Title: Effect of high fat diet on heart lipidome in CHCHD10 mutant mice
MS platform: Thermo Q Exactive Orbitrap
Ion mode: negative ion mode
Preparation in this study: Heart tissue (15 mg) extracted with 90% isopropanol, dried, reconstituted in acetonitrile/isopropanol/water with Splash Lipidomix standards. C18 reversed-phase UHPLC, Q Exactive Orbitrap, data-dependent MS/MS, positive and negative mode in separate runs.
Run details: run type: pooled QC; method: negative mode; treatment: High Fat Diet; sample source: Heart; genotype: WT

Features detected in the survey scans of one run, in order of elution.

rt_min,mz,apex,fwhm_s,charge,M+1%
5.07,811.2813,9.1e4,4,-,-
5.07,698.3118,8.9e4,8,-,-
5.07,272.2311,8.9e4,5,-,-
5.07,612.2891,4.2e5,6,-,-
5.07,645.3044,2.2e5,6,1,39
5.07,591.2878,1.8e5,8,-,-
5.07,554.3145,9.1e4,6,-,-
5.08,386.2369,7.7e5,6,1,26
5.08,233.1544,2.2e5,15,-,-
5.09,271.2279,4.1e5,15,-,-
5.11,892.5168,1.3e5,8,-,-
5.13,570.2835,3.8e5,9,1,36
5.13,893.5205,8.5e4,8,-,-
5.16,393.1716,1.3e5,10,-,-
5.18,653.3014,2.6e5,8,1,42
5.18,410.1616,1.3e5,6,1,25
5.19,492.3331,9.0e4,6,-,-
5.20,1566.9623,9.8e4,13,-,-
5.20,706.2433,9.3e4,14,-,-
5.22,295.2275,6.0e5,11,1,26
5.22,524.3099,2.7e5,5,-,-
5.22,734.2598,2.0e5,9,-,-
5.22,724.3054,1.6e5,9,-,-
5.22,407.2199,1.5e5,8,-,-
5.22,659.1728,1.0e5,4,-,-
5.22,608.2019,8.4e4,6,-,-
5.24,1091.6103,8.2e5,7,-,-
5.24,578.3013,6.6e5,9,1,36
5.24,1131.6624,5.9e5,6,-,-
5.24,654.2363,4.4e5,7,1,35
5.24,1156.6660,2.6e5,6,1,31
5.24,850.4696,2.3e5,7,1,60
5.24,722.2221,1.5e5,8,-,-
5.24,708.2892,1.5e5,9,-,-
5.24,524.5933,1.3e5,8,-,-
5.24,593.2691,6.2e5,8,1,23
5.24,702.3075,3.8e5,9,1,45
5.24,644.2359,3.4e5,10,-,-
5.24,608.2376,3.0e5,9,-,-
5.24,303.2327,2.6e5,8,1,17
5.24,327.1798,1.7e5,11,-,-
5.26,605.3209,7.2e5,9,1,33
5.26,622.2547,7.0e5,8,1,36
5.26,640.3014,5.0e5,9,1,38
5.26,327.2327,2.9e5,8,-,-
5.26,643.1779,2.8e5,6,-,-
5.26,669.2010,1.9e5,4,-,-
5.26,736.2623,1.7e5,6,-,-
5.26,868.5167,1.7e5,7,-,-
5.26,718.2885,1.6e5,8,-,-
5.26,1071.5451,5.4e5,6,1,59
5.26,1092.6133,5.3e5,7,-,-
5.26,1155.6620,3.9e5,7,-,-
5.26,640.3252,3.5e5,5,-,-
5.26,672.2086,2.5e5,8,1,26
5.26,672.2914,2.4e5,10,-,-
5.26,582.2367,2.0e5,4,-,-
5.26,1165.5869,1.9e5,5,-,-
5.26,607.2004,1.8e5,7,-,-
5.26,661.2587,1.4e5,7,-,-
5.27,609.2569,5.5e5,10,1,25
5.27,1132.6656,3.5e5,7,1,44
5.27,1135.5959,2.9e5,7,1,88
5.27,670.2077,2.6e5,7,-,-
5.27,580.2990,2.0e5,7,-,-
5.27,665.2049,1.6e5,12,-,-
5.29,486.3433,9.0e5,12,1,34
5.29,539.3178,4.7e5,13,1,22
5.29,528.2884,1.3e5,12,-,-
5.30,297.2432,8.6e5,12,-,-
5.30,565.2726,5.3e5,8,1,38
5.30,660.2545,2.9e5,11,-,-
5.30,319.2276,2.0e5,5,-,-
5.30,706.2079,9.5e4,7,-,-
5.31,611.3131,3.6e5,9,-,-
5.33,279.2327,2.2e5,8,-,-
5.35,241.1808,5.9e5,8,1,22
5.35,343.2275,3.6e5,8,-,-
5.35,533.2881,3.3e5,7,1,24
5.36,581.3205,9.1e5,7,1,37
5.36,554.3016,7.3e5,7,1,31
5.36,1083.6625,6.5e5,6,1,72
5.36,678.3078,4.6e5,7,1,37
5.36,1107.6631,2.9e5,8,1,67
5.36,684.2888,2.4e5,5,-,-
5.36,298.2466,2.0e5,10,-,-
5.36,712.2606,1.9e5,7,-,-
5.36,649.3089,1.0e5,5,-,-
5.36,478.2938,8.6e4,4,-,-
5.37,616.3024,6.8e5,7,1,29
5.37,694.2882,3.1e5,6,1,37
5.37,648.2918,2.8e5,7,-,-
5.37,557.2873,2.5e5,7,-,-
5.37,291.1600,2.3e5,9,-,-
5.37,700.3055,2.3e5,6,1,44
5.37,622.3089,1.7e5,6,-,-
5.37,608.3566,1.4e5,3,-,-
5.37,710.2603,1.3e5,6,-,-
5.37,236.1051,9.7e4,7,-,-
5.37,709.2539,9.5e4,5,-,-
5.39,1111.5966,2.3e5,7,1,51
5.39,1133.6765,2.1e5,6,1,75
5.39,1151.6482,1.9e5,6,1,74
5.39,762.2757,1.9e5,5,-,-
5.39,844.5161,1.6e5,9,1,61
5.39,638.2613,9.8e4,5,-,-
5.40,327.1800,1.2e5,4,-,-
5.41,1093.6236,2.4e5,8,-,-
5.41,604.3177,1.9e5,5,-,-
5.41,1047.5454,1.6e5,7,-,-
5.41,666.3166,1.0e5,5,-,-
5.41,1087.5955,1.0e5,3,1,71
5.41,231.0871,1.0e5,5,-,-
5.41,558.2908,1.0e5,4,-,-
5.41,673.3088,8.8e4,5,-,-
5.43,1019.6107,6.1e5,6,1,69
5.43,631.3364,1.9e5,5,-,-
5.43,554.3255,1.9e5,7,-,-
5.43,654.3410,1.6e5,6,-,-
5.43,648.2081,1.5e5,4,-,-
5.43,728.3237,1.2e5,5,-,-
5.43,556.3258,8.4e4,6,-,-
5.43,600.2032,7.3e5,7,1,41
5.43,1025.5632,6.4e5,5,1,51
5.43,647.3198,5.7e5,5,1,36
5.43,682.3338,2.6e5,8,1,41
5.43,1069.6230,2.3e5,6,1,69
5.43,619.1774,1.1e5,6,-,-
5.45,1001.5636,5.9e5,5,1,55
5.45,433.2357,2.8e5,7,1,18
5.45,1023.5449,2.1e5,5,1,56
5.45,503.3158,1.4e5,5,-,-
5.45,265.1477,8.2e4,12,-,-
5.46,450.2624,6.0e5,8,1,23
5.46,585.2569,3.4e5,8,1,39
5.46,598.2554,3.3e5,8,1,30
5.46,630.2359,2.1e5,7,-,-
5.46,584.2379,2.0e5,8,-,-
5.46,616.3256,2.0e5,6,1,43
5.46,620.2361,1.5e5,6,-,-
5.46,596.3338,1.4e5,4,-,-
5.46,1053.5584,1.4e5,4,-,-
5.46,558.2366,1.3e5,5,-,-
5.46,698.2227,1.1e5,4,-,-
5.46,652.1985,1.1e5,4,-,-
5.46,601.2295,9.8e4,5,-,-
5.46,641.2058,8.5e4,3,-,-
5.47,636.2560,2.5e5,12,1,30
5.47,303.2328,1.4e5,7,-,-
5.48,620.2603,1.4e5,6,-,-
5.49,597.3043,3.8e5,8,1,30
5.51,637.3292,6.8e5,10,1,43
5.51,512.3586,2.5e5,10,-,-
5.52,267.1964,7.9e5,7,1,21
5.53,948.3709,1.2e5,6,-,-
5.54,653.3012,4.5e5,7,1,35
5.54,566.3123,1.5e5,5,-,-
5.54,576.2029,1.5e5,6,-,-
5.54,977.5632,9.7e4,6,1,60
5.55,323.2589,2.4e5,11,-,-
5.55,522.2835,1.4e5,5,-,-
5.55,279.2326,1.2e5,6,-,-
5.55,746.2960,9.7e4,8,-,-
5.55,513.3621,8.9e4,6,-,-
5.56,591.2870,5.1e5,8,1,36
5.56,678.3078,4.6e5,7,1,44
5.56,648.2919,2.9e5,8,-,-
5.56,694.2887,2.7e5,8,1,35
5.56,1151.6494,2.1e5,5,1,67
5.56,402.1500,1.8e5,5,-,-
5.56,561.2561,1.3e5,6,-,-
5.56,539.2928,1.0e5,5,-,-
5.56,355.2042,1.0e5,4,-,-
5.56,701.3089,9.8e4,10,-,-
5.57,1083.6626,7.8e5,5,1,59
5.57,554.3016,7.2e5,7,1,34
5.57,616.3023,7.0e5,7,1,40
5.57,995.6107,4.1e5,6,1,62
5.57,838.5601,3.3e5,5,1,54
5.57,1045.6251,2.2e5,5,1,62
5.57,415.2252,1.9e5,6,1,37
5.57,419.1527,1.7e5,5,-,-
5.57,710.2599,1.6e5,7,-,-
5.57,460.1556,1.3e5,4,-,-
5.57,663.2983,1.2e5,5,1,59
5.57,1100.6518,1.1e5,6,1,94
5.57,906.5471,1.1e5,3,-,-
5.59,387.2151,3.1e5,6,-,-
5.59,301.2170,2.8e5,6,1,14
5.59,594.2818,1.8e5,5,1,39
5.59,712.2613,1.4e5,8,1,57
5.59,716.2795,1.4e5,8,-,-
5.59,622.2884,1.3e5,8,1,25
5.59,461.2672,1.2e5,6,-,-
5.59,1135.6310,1.2e5,4,-,-
5.59,545.2700,1.1e5,7,-,-
5.59,1063.5979,9.8e4,5,-,-
5.59,581.3206,9.3e5,8,1,33
5.59,700.3053,2.4e5,9,-,-
5.59,684.2891,1.9e5,8,1,36
5.59,649.3098,1.3e5,10,1,29
5.59,626.2192,8.9e4,5,-,-
5.60,483.2727,4.8e5,5,1,28
5.60,643.3406,1.1e5,7,-,-
5.60,709.2534,1.0e5,5,-,-
5.60,608.3572,9.0e4,8,-,-
5.62,496.2680,9.1e4,5,-,-
5.62,546.2856,8.9e4,4,-,-
5.62,552.3308,8.5e4,5,-,-
5.62,514.2935,1.0e5,6,-,-
5.63,858.5324,1.3e5,5,1,60
5.64,567.2872,5.8e5,8,-,-
5.64,526.3144,3.2e5,7,1,37
5.64,528.2729,8.6e5,6,1,30
5.67,568.2903,1.9e5,9,-,-
5.67,617.2568,1.1e5,6,1,46
5.68,407.1872,1.9e5,12,1,21
5.68,362.2370,7.6e5,7,1,20
5.68,658.3340,2.4e5,7,1,35
5.68,520.2695,2.3e5,7,-,-
5.68,599.3104,1.8e5,6,1,10
5.68,424.1774,1.3e5,13,-,-
5.68,559.3040,1.0e5,6,1,37
5.68,493.2509,9.7e4,6,-,-
5.70,623.3198,1.6e5,6,-,-
5.70,607.3372,1.3e5,5,1,38
5.70,665.2921,1.0e5,6,-,-
5.70,642.3166,8.7e4,4,-,-
5.71,801.9845,2.0e5,5,-,-
5.71,898.9717,1.5e5,5,1,34
5.72,631.3365,3.5e5,6,1,31
5.72,663.3450,2.3e5,8,1,31
5.72,784.9937,2.1e5,5,1,25
5.72,666.3188,2.0e5,6,1,40
5.72,728.3239,1.3e5,6,1,51
5.72,750.3209,1.1e5,7,-,-
5.72,606.2363,1.0e5,6,-,-
5.72,698.3076,9.2e4,6,-,-
5.72,682.3338,5.2e5,6,1,36
5.72,1045.6267,2.1e5,5,-,-
5.72,561.2568,2.0e5,8,-,-
5.72,604.3181,2.0e5,6,1,56
5.72,554.3247,1.8e5,5,1,39
5.73,544.2657,5.8e5,7,1,26
5.73,574.2555,1.7e5,7,1,33
5.73,641.3033,1.1e5,6,-,-
5.73,560.2393,1.0e5,7,-,-
5.73,594.2653,9.7e4,4,-,-
5.74,577.2760,2.1e5,8,1,31
5.74,534.2368,8.5e4,7,1,23
5.74,293.2124,8.5e4,9,-,-
5.75,576.2034,2.3e5,7,1,44
5.75,612.2531,1.6e5,6,-,-
5.75,337.2055,1.1e5,6,-,-
5.75,953.5639,8.9e4,6,-,-
5.75,606.3417,8.6e4,7,-,-
5.75,522.2835,1.6e5,8,1,33
5.75,609.2143,1.1e5,10,1,49
5.75,596.2372,1.0e5,7,-,-
5.76,640.3622,3.7e5,6,1,36
5.76,554.2872,2.9e5,5,1,41
5.76,529.3315,1.7e5,6,-,-
5.78,643.3191,3.9e5,8,1,38
5.78,504.2732,1.7e5,6,-,-
5.78,960.5585,1.2e5,5,1,49
5.78,1052.6216,9.9e4,7,1,62
5.79,321.2433,1.1e5,7,-,-
5.80,551.2603,7.9e5,6,1,22
5.80,593.3034,4.6e5,9,1,39
5.80,583.1978,4.2e5,6,1,37
5.80,619.2477,1.6e5,6,1,42
5.80,581.2509,1.1e5,5,-,-
5.80,982.5416,8.5e4,5,-,-
5.81,967.5533,2.4e5,4,1,47
5.81,567.2330,1.5e5,6,-,-
5.81,603.2322,1.4e5,7,1,30
5.81,250.1448,1.3e5,9,1,8
5.81,989.5351,1.0e5,5,1,59
5.81,582.1899,9.3e4,6,-,-
5.82,568.2497,2.9e5,6,1,32
5.82,613.2314,1.2e5,6,1,26
5.82,552.3306,3.2e5,7,1,30
5.82,279.2328,1.9e5,6,1,26
5.82,541.2317,1.1e5,6,1,14
5.83,468.3330,8.4e4,7,-,-
5.85,388.2527,7.1e5,7,1,21
5.85,417.2106,9.0e4,13,-,-
5.86,592.3277,1.7e5,6,1,31
5.86,689.3150,1.0e5,7,-,-
5.88,255.2329,2.6e5,6,1,17
5.89,502.2944,5.2e5,7,1,25
5.89,595.2851,2.1e5,6,-,-
5.89,662.2696,1.8e5,6,-,-
5.89,584.2535,1.1e5,6,1,48
5.89,243.1964,6.5e5,6,1,20
5.89,646.2526,1.3e5,5,-,-
5.89,444.3330,1.3e5,7,1,29
5.89,610.2552,1.1e5,6,-,-
5.89,627.2218,9.7e4,5,1,35
5.90,624.2706,1.7e5,6,1,43
5.90,1053.5949,1.2e5,4,1,60
5.90,724.2385,8.5e4,5,1,31
5.90,656.2522,1.2e5,5,1,36
5.90,546.2856,9.7e4,10,-,-
5.91,626.2195,2.2e5,6,-,-
5.92,594.2821,6.3e5,6,-,-
5.92,611.2727,2.5e5,7,-,-
5.92,548.3359,8.9e4,5,-,-
5.93,1021.6266,1.7e5,4,1,53
5.93,555.3475,1.2e5,6,1,39
5.94,530.3019,2.2e5,7,-,-
5.94,654.3084,1.3e5,8,-,-
5.95,535.3042,7.8e5,6,1,29
5.95,686.2607,9.7e4,5,-,-
5.96,608.3183,5.8e5,7,1,30
5.96,480.3097,3.1e5,7,1,30
5.96,676.3055,1.7e5,7,1,32
5.96,558.3243,1.1e5,6,-,-
5.96,381.2317,8.4e4,5,1,13
5.97,592.3035,1.8e5,7,-,-
5.97,670.2890,9.0e4,7,1,36
5.97,295.2278,1.1e5,12,1,22
5.97,660.2899,8.5e4,7,1,43
5.98,473.2825,3.9e5,6,1,32
5.98,624.2924,8.8e4,6,-,-
5.99,293.2124,9.0e4,8,-,-
6.00,464.2781,1.2e5,8,-,-
6.00,274.1449,1.1e5,11,1,12
6.02,489.2776,4.0e5,6,1,31
6.02,522.2852,1.3e5,7,1,27
6.02,623.1646,9.8e4,6,1,49
6.02,633.3522,1.4e5,5,1,21
6.03,470.3486,2.7e5,7,1,31
6.03,684.3497,2.0e5,6,1,38
6.03,538.3361,1.0e5,6,1,36
6.04,281.2485,4.6e5,8,1,21
6.05,618.3679,1.9e5,7,1,19
6.06,409.2360,3.8e5,9,1,23
6.08,585.3041,1.4e5,7,1,32
6.08,556.3434,8.4e4,7,-,-
6.09,702.3211,3.2e5,5,1,33
6.09,554.2881,1.8e5,6,-,-
6.09,651.3257,1.6e5,4,-,-
6.09,624.3058,1.5e5,3,-,-
6.09,718.2949,1.1e5,4,-,-
6.09,770.3078,1.1e5,4,-,-
6.09,1047.6419,8.6e4,5,1,62
6.10,299.2589,5.6e5,9,1,17
6.10,618.3179,5.2e5,6,1,51
6.10,696.3043,2.4e5,4,1,37
6.10,686.3045,1.9e5,4,1,38
6.10,764.2912,1.3e5,6,1,40
6.10,1104.6859,1.1e5,3,-,-
6.10,645.3560,8.4e4,3,-,-
6.11,506.3249,9.0e5,7,1,25
6.11,1087.6937,6.7e5,4,1,57
6.11,556.3172,6.1e5,6,-,-
6.11,488.3591,5.0e5,10,1,26
6.11,680.3236,3.5e5,6,1,44
6.11,650.3073,2.7e5,7,-,-
6.11,1155.6814,1.8e5,3,1,66
6.11,714.2763,1.4e5,5,1,38
6.11,712.2760,1.2e5,5,-,-
6.11,711.2696,9.6e4,3,-,-
6.12,1078.6687,1.6e5,6,1,85
6.12,694.9938,1.1e5,25,-,-
6.12,249.9780,1.0e5,18,-,-
6.14,1129.6656,3.5e5,4,1,60
6.14,347.2587,1.1e5,7,-,-
6.14,1065.9946,9.6e4,11,-,-
6.16,1557.0075,3.3e5,7,1,97
6.16,540.6678,1.8e5,8,-,-
6.16,738.2755,1.3e5,4,-,-
6.16,955.6150,1.2e5,5,-,-
6.16,650.9496,1.1e5,5,-,-
6.18,1052.6528,5.5e5,9,-,-
6.18,685.2538,2.0e5,5,-,-
6.18,435.2512,1.8e5,9,-,-
6.18,1166.6227,1.6e5,7,-,-
6.18,1051.6496,9.3e4,4,-,-
6.18,654.3085,8.1e5,10,-,-
6.18,558.3244,7.2e5,9,-,-
6.18,670.2879,5.2e5,10,1,44
6.18,691.9999,2.6e5,20,-,-
6.18,540.0034,2.2e5,6,-,-
6.18,584.3206,2.1e5,4,-,-
6.18,612.2614,2.0e5,5,-,-
6.18,1547.9827,1.9e5,5,1,111
6.18,407.2202,1.8e5,9,-,-
6.18,690.2562,1.6e5,7,-,-
6.18,481.2570,9.4e4,7,-,-
6.18,640.2563,9.2e4,8,-,-
6.19,1025.6339,5.5e5,7,1,65
6.19,461.2866,4.8e5,6,-,-
6.19,1087.6350,4.7e5,7,1,50
6.19,293.1757,3.7e5,15,-,-
6.19,1119.6239,3.0e5,9,1,92
6.20,624.2911,6.8e5,10,-,-
6.20,1053.6560,3.4e5,8,1,25
6.20,1171.6389,2.7e5,8,1,70
